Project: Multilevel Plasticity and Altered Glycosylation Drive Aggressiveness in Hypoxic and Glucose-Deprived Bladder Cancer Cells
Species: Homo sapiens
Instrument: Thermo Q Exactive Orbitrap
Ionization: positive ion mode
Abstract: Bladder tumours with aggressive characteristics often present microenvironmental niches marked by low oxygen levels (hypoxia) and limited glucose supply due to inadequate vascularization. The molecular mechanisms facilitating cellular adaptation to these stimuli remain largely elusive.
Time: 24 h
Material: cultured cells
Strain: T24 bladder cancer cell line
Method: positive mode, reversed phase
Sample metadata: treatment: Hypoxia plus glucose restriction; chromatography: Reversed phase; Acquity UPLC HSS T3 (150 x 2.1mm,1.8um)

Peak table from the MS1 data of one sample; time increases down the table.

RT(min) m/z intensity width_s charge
4.50 113.996 1.9e5 85 -
4.50 269.921 1.2e5 242 -
4.50 178.159 6.6e4 10 -
4.50 138.091 5.8e4 6 -
4.50 162.099 5.2e4 8 -
4.50 149.953 5.1e4 19 -
4.53 190.126 9.5e4 8 -
4.53 103.032 9.5e4 10 -
4.53 192.175 9.0e4 6 -
4.53 74.531 8.0e4 50 -
4.53 124.076 6.9e4 16 -
4.55 195.138 2.6e5 13 -
4.55 213.149 1.1e5 13 -
4.55 136.038 1.1e5 23 -
4.55 230.175 9.2e4 5 -
4.55 195.174 6.5e4 19 -
4.55 445.120 6.2e4 31 -
4.57 113.972 1.0e5 19 -
4.57 160.987 7.3e4 16 -
4.57 115.968 6.6e4 14 -
4.57 109.076 5.9e4 13 -
4.59 170.154 9.0e4 28 -
4.61 277.128 2.2e5 9 -
4.61 299.110 1.3e5 6 -
4.61 157.050 1.1e5 5 -
4.61 136.005 9.4e4 41 -
4.61 203.092 9.3e4 5 -
4.61 190.159 8.0e4 60 -
4.61 108.045 7.2e4 38 -
4.61 154.123 6.3e4 12 -
4.63 214.180 1.5e5 11 -
4.63 537.166 7.5e4 70 -
4.63 213.983 7.4e4 15 -
4.63 158.986 6.7e4 40 -
4.63 156.994 6.0e4 13 -
4.65 326.920 1.2e5 258 -
4.65 272.920 1.0e5 172 -
4.65 258.065 9.8e4 148 -
4.65 190.122 7.4e4 9 -
4.65 216.175 6.0e4 13 -
4.65 178.946 5.7e4 12 -
4.67 224.012 1.4e5 213 -
4.67 143.049 1.3e5 20 -
4.67 155.001 1.3e5 33 -
4.67 108.001 7.4e4 11 -
4.67 143.045 7.2e4 19 -
4.67 129.127 6.7e4 20 -
4.67 123.055 6.4e4 20 -
4.67 610.183 6.4e4 19 -
4.67 183.138 6.2e4 28 -
4.67 211.169 5.9e4 9 -
4.67 114.059 5.2e4 8 -
4.69 153.998 7.6e4 31 -
4.69 83.086 7.2e4 24 -
4.71 136.016 2.0e5 74 -
4.71 113.960 1.7e5 29 -
4.71 251.125 1.6e5 14 -
4.71 154.983 1.4e5 55 -
4.71 137.000 9.4e4 236 -
4.71 195.174 7.9e4 46 -
4.71 89.060 7.3e4 11 -
4.71 134.097 6.6e4 23 -
4.71 379.084 6.3e4 14 -
4.73 168.025 1.2e5 401 -
4.73 84.012 9.6e4 355 -
4.78 417.846 1.5e5 157 -
4.78 125.949 8.4e4 218 -
4.78 98.487 7.2e4 51 -
4.78 143.030 6.5e4 13 -
4.80 183.986 1.6e5 200 -
4.80 205.972 8.7e4 136 -
4.82 182.994 1.3e5 41 -
4.82 220.182 1.3e5 474 -
4.82 610.183 5.4e4 8 -
4.84 136.064 2.1e5 23 -
4.84 155.041 1.5e5 64 -
4.84 155.987 1.5e5 255 -
4.84 110.051 1.0e5 224 -
4.84 166.023 6.6e4 18 -
4.84 220.206 6.5e4 6 -
4.84 162.099 6.5e4 11 -
4.84 167.070 6.0e4 9 -
4.84 84.102 5.2e4 9 -
4.86 113.960 1.4e5 34 -
4.86 215.125 9.7e4 33 -
4.86 183.051 8.4e4 104 -
4.86 182.977 7.0e4 9 -
4.86 288.906 7.0e4 49 -
4.86 102.062 6.5e4 49 -
4.86 261.887 5.7e4 13 -
4.88 163.491 7.3e4 33 -
4.88 183.982 6.9e4 28 -
4.88 105.034 6.7e4 28 -
4.90 290.269 1.6e5 10 -
4.90 127.982 8.5e4 36 -
4.90 190.123 7.5e4 31 -
4.92 362.326 2.5e5 10 -
4.92 200.083 9.0e4 45 -
4.92 138.063 8.5e4 50 -
4.92 117.091 8.0e4 9 -
